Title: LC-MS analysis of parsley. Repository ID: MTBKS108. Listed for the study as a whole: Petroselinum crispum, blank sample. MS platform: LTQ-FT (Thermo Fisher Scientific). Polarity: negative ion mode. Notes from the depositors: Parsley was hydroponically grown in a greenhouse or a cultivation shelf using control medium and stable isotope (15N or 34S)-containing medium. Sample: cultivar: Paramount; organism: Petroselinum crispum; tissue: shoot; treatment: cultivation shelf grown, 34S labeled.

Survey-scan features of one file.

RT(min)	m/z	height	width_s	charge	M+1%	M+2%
37.51	661.2346	3.6e4	15	1	38	-
37.54	335.1347	6.3e4	19	1	16	-
37.57	356.0975	1.1e5	15	1	16	-
37.57	682.1975	5.5e4	17	1	35	-
37.57	579.2660	5.5e4	13	1	35	-
37.57	799.2096	2.8e4	13	1	37	-
37.57	939.3722	2.3e4	15	1	38	-
37.57	787.2601	2.2e4	17	1	34	-
37.60	1052.2535	4.8e4	11	1	64	-
37.60	874.3337	4.5e4	11	1	45	-
37.60	820.3234	3.1e4	13	1	37	-
37.60	559.1670	2.7e4	23	-	-	-
37.63	363.0920	8.3e4	33	1	15	-
37.63	463.2187	8.1e4	21	1	25	-
37.63	1159.3749	6.4e4	15	1	57	21
37.63	923.3776	3.9e4	13	1	39	-
37.63	899.4141	2.7e4	17	1	54	-
37.63	827.3176	2.3e4	17	1	46	-
37.63	853.3722	2.3e4	13	1	55	-
37.63	629.2666	2.2e4	21	1	37	-
37.66	789.3191	1.1e5	39	1	35	11
37.66	881.3284	6.3e4	13	1	45	-
37.66	1213.3850	5.7e4	11	1	71	29
37.66	977.3890	4.5e4	11	1	44	-
37.66	953.4245	3.4e4	15	1	43	-
37.66	1155.3060	3.2e4	13	1	53	-
37.66	796.3236	2.2e4	11	1	49	-
37.69	899.3780	6.3e4	12	1	48	-
37.69	785.2509	4.8e4	26	1	33	-
37.69	695.6479	4.4e4	15	-	-	-
37.69	803.3184	3.2e4	12	1	46	-
37.69	955.4036	2.8e4	12	1	47	-
37.69	673.2928	2.2e4	15	1	34	-
37.73	875.4132	5.0e4	12	1	43	-
37.73	1131.3436	3.6e4	15	1	52	-
37.73	1233.3552	3.5e4	15	1	43	-
37.73	614.1692	2.3e4	15	-	-	-
37.76	877.3920	6.1e4	13	1	33	-
37.76	1089.3323	3.9e4	9	1	42	-
37.76	1133.3237	3.5e4	17	1	49	-
37.79	761.2876	7.3e4	15	1	33	-
37.79	863.2981	5.7e4	23	1	46	16
37.79	625.1775	3.5e4	13	1	26	-
37.79	437.2029	3.3e4	24	1	26	-
37.82	719.2764	1.3e5	13	1	37	7
37.82	763.2666	9.1e4	13	1	31	-
37.82	393.1767	6.6e4	15	1	18	-
37.82	387.1661	3.4e4	24	1	15	-
37.82	857.2731	2.4e4	15	1	48	-
37.82	831.3507	2.4e4	13	1	33	-
37.85	771.1988	8.1e4	16	1	37	-
37.85	713.3026	3.5e4	12	1	38	-
37.85	1155.3240	3.0e4	9	1	62	-
37.85	1051.2953	2.2e4	8	1	50	-
37.85	427.1821	2.2e4	15	-	-	-
37.92	759.2717	4.1e4	14	1	43	-
37.92	495.2085	2.9e4	24	1	23	-
37.95	523.2034	4.4e4	21	1	24	-
37.95	531.1720	4.1e4	17	1	26	-
37.95	501.1616	3.0e4	17	1	34	-
37.95	577.1778	2.5e4	17	1	30	-
37.99	375.1660	9.3e4	34	1	17	-
37.99	435.1873	7.4e4	38	1	22	-
37.99	503.1773	4.5e4	22	1	21	-
37.99	607.2610	3.0e4	42	-	-	-
37.99	599.1619	2.6e4	19	1	32	-
38.02	1051.2599	5.3e4	17	1	53	-
38.02	433.1717	4.7e4	19	1	23	-
38.02	725.1318	2.9e4	20	-	-	-
38.08	1159.3391	5.5e4	11	1	55	21
38.08	563.1618	2.7e4	28	-	-	-
38.11	567.2296	2.4e4	14	-	-	-
38.14	725.6578	1.2e5	16	1	16	-
38.14	1088.2411	1.2e5	14	2	110	-
38.14	873.3977	2.6e4	16	1	42	-
38.14	613.2138	2.2e4	24	-	-	-
38.16	307.1019	3.1e4	11	-	-	-
38.16	1191.4010	2.7e4	16	1	65	-
38.16	145.0343	2.3e4	18	-	-	-
38.16	1187.3702	2.2e4	16	-	-	-
38.19	725.1366	5.7e4	16	-	-	-
38.19	1263.3662	4.8e4	14	1	69	34
38.19	725.1805	3.6e4	18	-	-	-
38.19	561.1250	3.1e4	18	1	21	-
38.22	363.1660	1.0e5	24	1	14	-
38.22	1089.3326	7.6e4	14	1	45	18
38.22	614.1927	2.9e4	9	-	-	-
38.22	690.9644	2.7e4	9	-	-	-
38.22	552.7702	2.6e4	11	-	-	-
38.25	1033.2682	4.9e4	22	1	55	-
38.25	223.0442	3.9e4	11	-	-	-
38.25	1223.3915	3.7e4	24	1	57	-
38.25	614.1837	2.2e4	24	-	-	-
38.25	1348.9412	2.2e4	29	-	-	-
38.25	1061.3022	2.2e4	17	-	-	-
38.25	690.9554	2.1e4	30	-	-	-
38.28	803.3918	7.1e4	15	1	39	-
38.28	699.2507	6.9e4	22	1	32	-
38.28	949.2096	5.8e4	12	1	44	-
38.28	315.1085	3.9e4	17	1	18	-
38.32	1053.2752	4.8e4	13	1	50	20
38.32	923.4353	2.3e4	15	-	-	-
38.35	483.2086	7.0e4	20	1	19	-
38.35	937.4504	6.8e4	15	1	50	18
38.35	947.4344	4.6e4	13	1	44	-
38.35	775.3606	4.6e4	15	1	38	-
38.35	651.1566	3.7e4	18	1	28	-
38.35	1135.3753	3.6e4	13	1	62	-
38.35	587.2181	2.2e4	15	-	-	-
38.35	485.2150	2.2e4	8	1	35	-
38.39	747.3277	8.3e4	16	1	28	-
38.39	335.1347	5.4e4	22	-	-	-
38.39	825.3396	3.8e4	27	-	-	-
38.39	463.2185	2.9e4	15	-	-	-
38.42	687.2701	5.1e4	15	1	27	-
38.42	565.2502	5.1e4	25	-	-	-
38.42	791.3345	4.2e4	13	1	37	-
38.42	543.1354	2.6e4	13	-	-	-
38.42	663.2514	2.2e4	17	1	41	-
38.44	531.1542	5.3e4	14	1	25	-
38.44	477.1615	4.5e4	17	1	26	-
38.47	307.1021	1.0e5	18	1	16	-
38.47	493.1563	2.7e4	22	-	-	-
38.47	495.2084	2.5e4	20	1	21	-
38.47	501.1615	2.2e4	22	1	21	-
38.50	551.1608	6.7e4	20	1	23	-
38.50	715.3179	4.7e4	14	1	35	-
38.50	721.2755	4.3e4	25	1	35	-
38.50	635.2183	4.1e4	14	1	27	-
38.50	459.1508	2.6e4	23	-	-	-
38.50	731.2597	2.6e4	25	-	-	-
38.50	695.3118	2.6e4	10	1	33	-
38.53	655.2241	6.7e4	16	1	31	-
38.53	591.1930	4.9e4	23	1	27	-
38.53	379.1609	2.4e4	21	-	-	-
38.53	611.2545	2.1e4	18	1	46	-
38.56	659.2920	9.4e4	11	1	32	9
38.56	487.0183	3.4e4	16	-	-	-
38.56	489.0152	2.5e4	16	-	-	-
38.59	223.0448	1.0e5	29	1	7	-
38.59	1127.3272	7.3e4	11	1	60	23
38.59	563.2346	2.8e4	19	1	28	-
38.62	739.3028	4.2e4	12	1	35	-
38.62	817.2191	3.3e4	12	1	38	-
38.65	635.2393	4.8e4	12	1	25	-
38.65	845.2145	4.7e4	12	1	39	-
38.65	563.1618	2.9e4	26	-	-	-
38.65	799.1857	2.5e4	12	-	-	-
38.68	1297.4439	2.1e4	16	1	70	-
38.71	411.1871	1.0e5	12	1	17	-
38.71	631.2246	2.8e4	12	-	-	-
38.74	355.1034	5.0e4	18	1	16	-
38.74	713.3027	3.2e4	28	1	29	-
38.74	909.4187	3.2e4	12	1	45	-
38.76	881.3863	3.4e4	11	1	44	-
38.76	605.2290	3.1e4	12	1	25	-
38.76	413.1288	2.8e4	16	-	-	-
38.79	609.2389	1.0e5	15	1	27	-
38.79	885.3969	5.0e4	11	1	46	-
38.85	437.1664	3.8e4	18	-	-	-
38.85	817.3862	2.9e4	12	1	32	-
38.85	614.1662	2.4e4	28	-	-	-
38.89	693.2957	1.3e5	15	1	35	6
38.89	893.4025	7.3e4	17	1	52	10
38.89	385.1866	7.2e4	15	1	19	-
38.89	917.3295	5.4e4	14	1	52	-
38.89	959.4340	4.4e4	19	1	53	-
38.89	889.3926	4.1e4	17	1	40	70
38.89	689.2864	4.0e4	15	1	28	21
38.89	519.2086	3.9e4	17	-	-	-
38.89	421.1634	3.4e4	14	-	-	-
38.89	813.3763	3.4e4	10	1	29	-
38.89	823.3604	3.2e4	12	1	43	-
38.89	815.2044	3.0e4	12	1	62	-
38.89	913.3206	2.5e4	15	1	44	-
38.92	448.1825	7.8e4	15	1	25	-
38.92	385.1870	5.9e4	20	1	23	-
38.92	487.1457	5.3e4	25	1	18	-
38.92	1157.3592	4.6e4	13	1	57	20
38.92	869.3663	2.9e4	15	1	43	-
38.95	461.2028	6.1e4	19	1	18	-
38.99	707.3131	1.1e5	15	1	33	9
38.99	703.3026	4.7e4	17	1	30	-
38.99	449.1665	2.7e4	19	1	29	-
38.99	884.3553	2.2e4	13	1	40	-
39.02	1193.3794	4.1e4	17	1	45	17
39.02	783.3293	2.6e4	30	1	39	-
39.02	483.1720	2.4e4	23	-	-	-
39.05	353.1816	4.1e4	15	1	25	-
39.05	857.2000	3.7e4	17	1	44	18
39.05	544.2037	2.8e4	15	-	-	-
39.05	439.1820	2.6e4	33	-	-	-
39.08	811.1938	3.9e4	15	1	43	-
39.08	607.2609	2.8e4	34	1	44	-
39.08	1017.2741	2.6e4	13	1	45	-
39.11	649.2345	4.6e4	36	1	34	-
39.11	693.1880	2.2e4	24	1	30	-
39.14	679.1512	2.9e4	17	1	42	-
39.18	523.2034	1.1e5	25	1	19	-
39.18	995.4557	2.9e4	38	1	45	-
39.18	537.2189	2.4e4	16	-	-	-
39.21	819.3502	4.7e4	20	1	35	11
39.21	667.2818	2.4e4	22	1	36	-
39.24	643.2452	4.0e4	18	1	29	-
39.24	541.2502	3.2e4	14	1	26	-
39.24	1223.3911	2.3e4	14	1	55	-
39.28	727.1726	3.3e4	18	1	38	-
39.28	1047.2849	3.1e4	14	1	53	-
39.28	669.1674	2.4e4	12	1	31	-
39.31	519.1344	1.1e5	21	1	23	-
39.31	681.1670	7.7e4	18	1	34	7
39.31	379.1974	4.7e4	16	1	19	-
39.31	655.2452	3.0e4	16	1	27	-
39.31	563.2343	2.4e4	20	1	25	-
39.31	629.2087	2.4e4	18	1	29	-
39.38	571.2245	2.2e4	14	1	24	-
39.41	503.1771	1.0e5	22	1	20	-
39.41	337.1504	4.9e4	16	1	18	-
39.41	547.2399	3.2e4	18	1	26	-
39.41	593.2815	2.3e4	30	1	29	-
39.45	695.2188	8.7e4	20	1	33	8
39.48	529.1199	3.2e4	24	1	21	-
39.54	499.2397	6.2e4	13	1	21	-
39.57	779.2765	3.0e4	24	1	39	-
39.64	753.2824	3.0e4	16	1	49	-
39.64	597.2398	2.7e4	17	1	25	-
39.64	973.4518	2.6e4	16	1	41	-
39.64	889.2985	2.5e4	12	1	42	-
39.67	835.3244	4.8e4	14	1	39	-
39.67	1189.3853	4.7e4	12	1	53	22
39.67	879.4078	4.5e4	19	1	48	-
39.67	1107.3422	4.0e4	12	1	51	20
39.67	526.2143	2.7e4	17	-	-	-
39.67	1033.4349	2.7e4	12	1	51	-
39.67	417.1403	2.7e4	18	-	-	-
39.67	535.2032	2.4e4	31	1	31	-
39.71	961.4499	7.0e4	18	1	46	17
39.71	647.2189	5.5e4	24	1	35	-
39.71	525.2191	5.0e4	27	1	31	-
39.71	503.1406	3.9e4	26	1	20	-
39.71	849.3041	3.8e4	10	1	40	-
39.71	613.2137	3.2e4	17	1	32	-
39.71	509.2129	2.7e4	16	1	19	-
39.74	353.1816	3.7e4	41	1	17	-
39.74	971.4355	2.5e4	14	1	54	-
39.74	843.3872	2.3e4	24	1	49	-
39.78	327.1085	3.0e4	29	-	-	-
39.81	379.1610	6.8e4	18	1	21	-
39.81	593.2086	3.2e4	40	1	29	-
39.81	597.1461	2.5e4	14	1	31	-
39.81	535.1669	2.3e4	18	1	20	-
39.81	397.1866	2.3e4	20	1	30	-
39.81	587.1618	2.2e4	24	1	37	-
39.84	345.0450	3.9e4	20	-	-	-
39.84	341.0878	2.9e4	26	1	23	-
39.84	883.3087	2.4e4	16	1	44	-
39.87	649.2345	4.4e4	23	1	32	-
39.87	995.4558	3.8e4	12	1	42	-
39.87	869.3296	2.5e4	18	1	45	-
39.87	607.1883	2.3e4	19	-	-	-
39.90	863.4135	7.1e4	12	1	36	-
39.90	450.1769	4.8e4	16	-	-	-
39.90	899.3774	2.7e4	10	1	36	-
39.90	603.1931	2.6e4	20	-	-	-
39.90	401.1453	2.5e4	19	-	-	-
39.90	1041.3675	2.2e4	10	1	59	-
39.93	447.1508	8.5e4	18	1	19	-
39.93	499.1459	3.2e4	23	-	-	-
39.93	811.1938	2.1e4	16	1	27	-
39.97	1035.4297	2.3e4	16	1	49	-
39.97	869.3664	2.1e4	12	1	35	-
40.01	619.1664	5.2e4	14	1	30	-
40.01	565.1775	5.0e4	19	-	-	-
40.04	511.1668	4.0e4	21	1	26	-
40.04	541.1776	2.8e4	23	1	27	-
40.07	573.1826	3.7e4	20	1	28	-
40.10	461.1665	1.0e5	16	1	18	-
40.10	489.0873	7.0e4	26	1	21	-
40.10	865.3353	4.2e4	12	1	41	-
40.13	485.2241	3.3e4	14	1	24	-
40.13	823.3606	2.8e4	19	1	53	-
40.13	777.3190	2.5e4	12	1	42	-
40.16	589.1771	3.0e4	26	1	34	-
40.16	469.1352	2.3e4	25	1	26	-
40.20	723.3079	1.3e5	13	1	35	-
40.20	749.3606	7.1e4	10	1	42	11
40.20	877.3715	4.5e4	14	1	44	-
40.20	375.1660	3.6e4	23	-	-	-
40.20	951.3510	3.1e4	13	1	64	-
40.20	801.3548	2.3e4	13	1	40	-
40.23	859.3245	8.6e4	15	1	47	9
40.23	775.3030	7.5e4	15	1	29	-
40.23	801.2102	3.0e4	13	1	37	-
40.23	487.1458	2.7e4	19	-	-	-
40.27	709.3289	9.0e4	17	1	32	-
40.27	415.1610	6.1e4	25	1	21	-
40.27	859.4183	4.6e4	13	1	40	-
40.27	413.1454	4.4e4	19	1	21	-
40.31	737.1576	3.3e4	20	1	32	-
40.31	369.1555	2.8e4	19	1	23	-
40.35	693.1671	4.8e4	17	1	30	-
40.35	767.2258	3.7e4	13	1	37	-
40.35	651.2871	2.6e4	32	1	30	-
40.35	573.1467	2.3e4	28	1	33	-
40.38	845.3099	3.3e4	13	1	35	-
40.38	1103.2757	2.6e4	13	1	51	-
40.42	627.2508	1.1e5	17	1	26	-
40.42	775.3610	8.1e4	27	1	38	12
40.42	827.3194	2.8e4	26	1	40	-
40.45	431.1561	7.8e4	15	1	21	-
40.45	503.1774	6.9e4	15	1	21	-
40.45	707.3137	3.8e4	30	-	-	-
40.49	843.2577	4.6e4	13	1	35	-
40.49	365.1818	3.7e4	15	-	-	-
40.49	677.2302	2.5e4	17	-	-	-
40.53	629.2455	1.2e5	17	1	28	-
40.53	687.3083	9.9e4	15	1	30	-
40.53	831.3511	4.2e4	15	1	40	-
40.53	773.3458	3.7e4	13	1	31	-
40.53	338.0883	3.5e4	9	1	23	-
40.53	587.1621	3.0e4	19	-	-	-
40.53	707.2413	2.9e4	19	1	33	-
40.53	589.2142	2.5e4	21	-	-	-
40.53	235.1189	2.4e4	17	-	-	-
40.53	681.2017	2.4e4	21	-	-	-
40.53	871.3459	2.2e4	11	-	-	-
40.53	253.0929	2.2e4	161	-	-	-
40.56	367.1035	7.0e4	26	1	16	-
40.56	713.2877	6.1e4	21	1	31	-
40.56	741.3194	4.7e4	17	1	36	-
40.56	1133.3244	4.2e4	15	1	60	-
40.56	723.2721	4.2e4	19	1	43	-
40.56	449.1668	2.9e4	21	-	-	-
40.56	875.3204	2.9e4	13	-	-	-
40.56	823.1937	2.3e4	22	1	45	-
40.60	739.3036	1.0e5	19	1	36	-
40.60	451.1824	3.0e4	19	1	22	-
40.60	660.2148	2.6e4	15	1	36	-
40.63	819.3507	1.1e5	13	1	31	8
40.63	437.2029	3.7e4	16	-	-	-
40.63	841.3719	2.6e4	21	1	33	-
40.67	647.2191	5.0e4	14	1	34	-
40.67	795.3302	2.3e4	22	1	38	-
40.67	715.3036	2.1e4	14	1	24	-
40.70	631.2611	4.4e4	17	1	36	-
40.70	869.3662	3.1e4	15	1	33	-
40.70	723.1777	2.9e4	17	1	52	-
40.70	511.1670	2.9e4	23	1	31	-
40.70	641.3029	2.5e4	13	1	29	-
40.70	519.1145	2.4e4	15	-	-	-
40.73	565.2505	3.3e4	26	1	34	-
40.73	757.2560	2.5e4	28	1	39	-
40.76	589.1774	9.5e4	23	1	27	-
40.76	419.1924	3.6e4	25	1	22	-
40.76	873.3032	2.7e4	30	1	47	-
40.76	767.1679	2.5e4	21	-	-	-
40.76	715.2456	2.4e4	21	1	48	-
40.79	827.2614	1.1e5	11	1	41	6
40.79	613.2137	5.7e4	15	1	33	-
40.79	417.1768	3.0e4	21	-	-	-
40.82	833.3442	6.5e4	13	1	39	11
40.82	338.0882	5.0e4	23	-	-	-
40.82	807.3294	4.1e4	13	1	34	-
40.82	325.0928	4.1e4	23	1	14	-
40.82	963.4084	3.6e4	13	1	49	-
40.82	889.3713	2.4e4	13	1	37	-
40.82	583.2032	2.2e4	19	1	44	-
40.85	741.2611	5.5e4	15	1	32	-
40.85	623.1981	3.9e4	25	1	36	-
40.85	549.1827	3.3e4	13	1	21	-
40.85	487.1458	2.9e4	21	1	25	-
40.85	478.1567	2.7e4	13	-	-	-
40.85	695.2192	2.5e4	19	1	39	-
40.85	754.2559	2.5e4	13	1	37	-
40.88	335.1711	2.6e4	13	-	-	-
40.91	753.2613	4.6e4	12	1	20	-
40.91	561.2188	2.8e4	13	1	27	-
40.95	501.2190	1.2e5	14	1	20	-
40.95	855.3511	1.1e5	14	1	38	13
40.95	607.2608	9.5e4	16	1	32	-
40.95	643.2241	4.2e4	16	1	40	-
40.95	927.3153	3.1e4	14	1	42	-
40.95	455.2134	2.5e4	14	-	-	-
40.98	453.2341	9.1e4	19	1	25	-
40.98	779.2766	2.6e4	24	1	48	24
40.98	307.1397	2.2e4	17	-	-	-
41.01	893.4233	1.3e5	15	1	35	15
41.01	461.2029	6.8e4	17	1	22	-
41.01	841.2050	3.3e4	15	1	42	-
41.01	791.3347	3.1e4	26	-	-	-
41.01	525.2191	2.3e4	22	-	-	-
41.01	581.1876	2.3e4	22	1	27	-
41.05	973.3565	3.9e4	13	1	45	-
41.05	903.4098	3.4e4	13	1	41	-
41.05	965.3883	3.0e4	17	1	56	-
41.05	799.3035	2.8e4	20	1	50	-
41.09	951.3345	1.1e5	13	1	46	15
41.09	777.2823	5.0e4	14	1	34	-
41.09	631.1880	3.0e4	28	-	-	-
41.09	475.1722	2.2e4	13	-	-	-
